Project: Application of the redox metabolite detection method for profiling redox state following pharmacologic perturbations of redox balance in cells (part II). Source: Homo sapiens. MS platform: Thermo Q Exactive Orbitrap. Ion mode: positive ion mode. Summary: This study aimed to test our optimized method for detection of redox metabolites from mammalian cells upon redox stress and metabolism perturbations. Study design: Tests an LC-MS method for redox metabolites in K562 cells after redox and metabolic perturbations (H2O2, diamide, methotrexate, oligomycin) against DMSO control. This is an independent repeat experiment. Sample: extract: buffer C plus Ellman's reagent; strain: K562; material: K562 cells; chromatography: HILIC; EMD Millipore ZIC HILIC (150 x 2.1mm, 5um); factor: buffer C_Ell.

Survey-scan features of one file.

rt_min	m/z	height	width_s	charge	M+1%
19.06	919.737	1.4e5	15	-	-
19.06	296.050	1.4e5	36	-	-
19.06	128.754	1.3e5	19	-	-
19.06	298.921	1.1e5	11	-	-
19.06	784.742	1.1e5	15	-	-
19.06	899.727	9.3e4	11	-	-
19.09	212.032	9.0e5	32	-	-
19.09	802.783	3.8e5	23	-	-
19.09	128.962	2.3e5	19	-	-
19.09	721.776	2.1e5	21	-	-
19.09	753.744	1.9e5	17	-	-
19.09	773.754	1.6e5	13	-	-
19.09	394.364	1.5e5	11	-	-
19.09	261.120	1.1e5	17	-	-
19.09	582.272	9.6e4	24	-	-
19.09	307.895	6.2e4	10	-	-
19.13	186.912	1.2e5	22	-	-
19.13	142.948	1.1e5	19	-	-
19.13	610.182	8.3e4	41	-	-
19.13	234.820	6.2e4	9	-	-
19.16	707.262	1.5e5	22	-	-
19.16	901.700	9.4e4	9	-	-
19.16	186.944	7.5e4	22	-	-
19.16	266.896	6.9e4	22	-	-
19.16	171.099	6.5e4	30	-	-
19.20	72.081	3.3e5	52	-	-
19.20	140.068	7.6e4	13	-	-
19.20	948.763	7.5e4	11	-	-
19.20	332.868	6.5e4	15	-	-
19.20	282.221	5.7e4	9	-	-
19.23	685.279	3.3e5	22	1	31
19.23	729.244	2.4e5	19	1	41
19.23	162.929	8.8e4	24	-	-
19.23	169.133	4.7e4	41	-	-
19.27	343.144	5.1e5	41	2	35
19.27	206.943	6.0e4	22	-	-
19.27	226.180	4.8e4	28	-	-
19.31	240.142	5.7e4	26	-	-
19.31	169.122	4.8e4	33	-	-
19.34	90.091	4.7e4	22	-	-
19.42	462.819	3.3e5	9	-	-
19.42	568.783	2.4e5	9	-	-
19.42	502.812	2.0e5	9	-	-
19.42	608.775	9.5e4	9	-	-
19.42	652.765	9.2e4	9	-	-
19.42	282.221	5.3e4	22	-	-
19.42	340.267	5.2e4	17	-	-
19.45	356.855	6.0e5	9	-	-
19.45	184.920	5.0e5	11	-	-
19.45	396.847	4.5e5	11	-	-
19.45	334.873	1.8e5	9	-	-
19.45	252.889	7.5e4	9	-	-
19.45	284.196	5.8e4	17	-	-
19.45	123.040	5.3e4	26	-	-
19.45	146.159	5.2e4	63	-	-
19.49	266.865	8.5e5	11	-	-
19.49	306.857	5.9e5	9	-	-
19.49	372.829	4.1e5	9	-	-
19.49	388.803	2.8e5	7	-	-
19.49	268.863	1.0e5	9	-	-
19.49	84.911	9.9e4	22	-	-
19.49	128.107	4.7e4	22	-	-
19.53	200.894	5.0e5	13	-	-
19.53	322.831	4.3e5	9	-	-
19.53	404.777	2.0e5	9	-	-
19.53	366.821	1.3e5	9	-	-
19.53	202.892	6.8e4	11	-	-
19.56	282.839	9.4e5	13	-	-
19.56	338.805	4.3e5	13	-	-
19.56	420.751	2.2e5	15	-	-
19.56	284.837	2.0e5	11	-	-
19.56	382.795	2.0e5	15	-	-
19.56	482.751	1.1e5	11	-	-
19.56	542.689	1.1e5	9	-	-
19.56	340.803	1.1e5	13	-	-
19.56	504.733	1.0e5	9	-	-
19.56	460.744	1.0e5	9	-	-
19.56	544.752	8.8e4	11	-	-
19.56	582.707	8.7e4	9	-	-
19.56	344.839	5.8e4	11	-	-
19.60	78.956	5.7e5	24	-	-
19.60	520.708	1.1e5	11	-	-
19.60	558.662	1.1e5	11	-	-
19.60	476.718	1.0e5	11	-	-
19.60	422.749	8.7e4	11	-	-
19.60	644.707	7.7e4	11	-	-
19.60	444.795	7.4e4	9	-	-
19.60	606.752	6.0e4	9	-	-
19.60	80.954	5.0e4	15	-	-
19.63	260.857	2.3e5	22	-	-
19.67	218.865	2.7e5	22	-	-
19.67	360.813	2.2e5	24	-	-
19.67	498.725	2.1e5	24	-	-
19.67	438.723	1.6e5	22	-	-
19.67	598.681	1.5e5	22	-	-
19.67	492.691	1.3e5	28	-	-
19.67	562.724	1.1e5	20	-	-
19.67	500.723	9.2e4	22	-	-
19.67	836.548	9.1e4	28	-	-
19.67	538.680	8.3e4	35	-	-
19.67	662.680	7.9e4	33	-	-
19.67	700.635	7.5e4	24	-	-
19.67	302.809	7.2e4	17	-	-
19.67	262.855	6.3e4	22	-	-
19.67	322.857	5.3e4	20	-	-
19.67	198.898	5.2e4	39	-	-
19.67	421.173	4.9e4	37	-	-
19.67	525.690	4.9e4	13	-	-
19.67	718.610	4.8e4	26	-	-
19.71	354.779	7.7e5	22	-	-
19.71	332.161	6.1e5	33	1	21
19.71	243.980	4.5e5	33	-	-
19.71	138.919	4.4e5	26	-	-
19.71	398.769	4.4e5	20	-	-
19.71	436.725	3.4e5	24	-	-
19.71	176.883	3.1e5	13	-	-
19.71	356.777	2.4e5	22	-	-
19.71	560.725	2.0e5	22	-	-
19.71	536.682	2.0e5	22	-	-
19.71	460.769	1.8e5	24	-	-
19.71	277.094	1.7e5	41	-	-
19.71	400.767	1.7e5	20	-	-
19.71	622.725	1.6e5	20	-	-
19.71	574.637	1.5e5	22	-	-
19.71	176.882	1.5e5	9	-	-
19.71	660.681	1.5e5	33	-	-
19.71	798.592	1.4e5	28	-	-
19.71	698.636	1.4e5	35	-	-
19.71	636.637	1.1e5	22	-	-
19.71	340.829	1.1e5	22	-	-
19.71	236.837	1.0e5	15	-	-
19.71	760.636	9.7e4	35	-	-
19.71	736.593	9.6e4	35	-	-
19.71	494.689	8.6e4	37	-	-
19.71	624.723	8.6e4	20	-	-
19.71	600.680	8.4e4	28	-	-
19.71	800.591	8.0e4	17	-	-
19.71	362.811	7.9e4	20	-	-
19.71	680.653	7.2e4	26	-	-
19.71	245.978	7.2e4	33	-	-
19.71	674.591	6.9e4	22	-	-
19.71	176.887	6.8e4	11	-	-
19.71	738.591	6.6e4	35	-	-
19.71	838.545	6.6e4	30	-	-
19.71	898.548	6.5e4	30	-	-
19.71	553.655	6.3e4	22	-	-
19.71	545.667	6.1e4	15	-	-
19.71	160.908	6.1e4	13	-	-
19.71	638.635	6.0e4	20	-	-
19.71	707.622	6.0e4	22	-	-
19.71	757.600	5.7e4	26	-	-
19.71	332.788	5.7e4	41	-	-
19.71	856.518	5.6e4	13	-	-
19.71	607.667	5.6e4	11	-	-
19.71	656.645	5.3e4	20	-	-
19.71	807.578	5.2e4	24	-	-
19.71	762.635	5.1e4	17	-	-
19.71	900.546	5.0e4	33	-	-
19.71	714.547	4.9e4	9	-	-
19.71	637.667	4.8e4	24	-	-
19.74	234.839	8.4e5	17	-	-
19.74	476.743	7.4e5	17	-	-
19.74	180.871	6.6e5	20	-	-
19.74	372.751	6.0e5	20	-	-
19.74	576.699	5.9e5	17	1	7
19.74	452.699	5.1e5	20	-	-
19.74	514.699	5.0e5	20	1	12
19.74	638.699	4.5e5	17	-	-
19.74	338.831	4.1e5	17	-	-
19.74	676.654	4.0e5	20	-	-
19.74	614.654	3.5e5	22	-	-
19.74	454.697	2.7e5	17	-	-
19.74	640.698	2.6e5	17	-	-
19.74	318.783	2.5e5	17	-	-
19.74	714.610	2.3e5	24	1	35
19.74	678.653	2.3e5	17	-	-
19.74	616.653	2.2e5	20	-	-
19.74	590.610	2.0e5	22	-	-
19.74	438.787	2.0e5	17	-	-
19.74	814.567	1.9e5	22	1	32
19.74	554.653	1.9e5	22	-	-
19.74	652.610	1.8e5	22	-	-
19.74	508.665	1.7e5	22	-	-
19.74	752.566	1.7e5	22	-	-
19.74	654.609	1.5e5	20	-	-
19.74	778.609	1.5e5	17	1	29
19.74	592.609	1.4e5	22	-	-
19.74	854.520	1.1e5	24	-	-
19.74	418.739	1.0e5	20	-	-
19.74	576.635	1.0e5	22	-	-
19.74	462.767	9.4e4	20	-	-
19.74	440.785	9.2e4	15	-	-
19.74	380.783	9.2e4	17	-	-
19.74	738.654	8.6e4	17	-	-
19.74	212.851	7.9e4	41	-	-
19.74	916.522	7.9e4	20	-	-
19.74	642.696	6.9e4	13	-	-
19.74	818.565	6.8e4	15	-	-
19.74	178.865	6.4e4	20	-	-
19.74	596.676	6.2e4	13	-	-
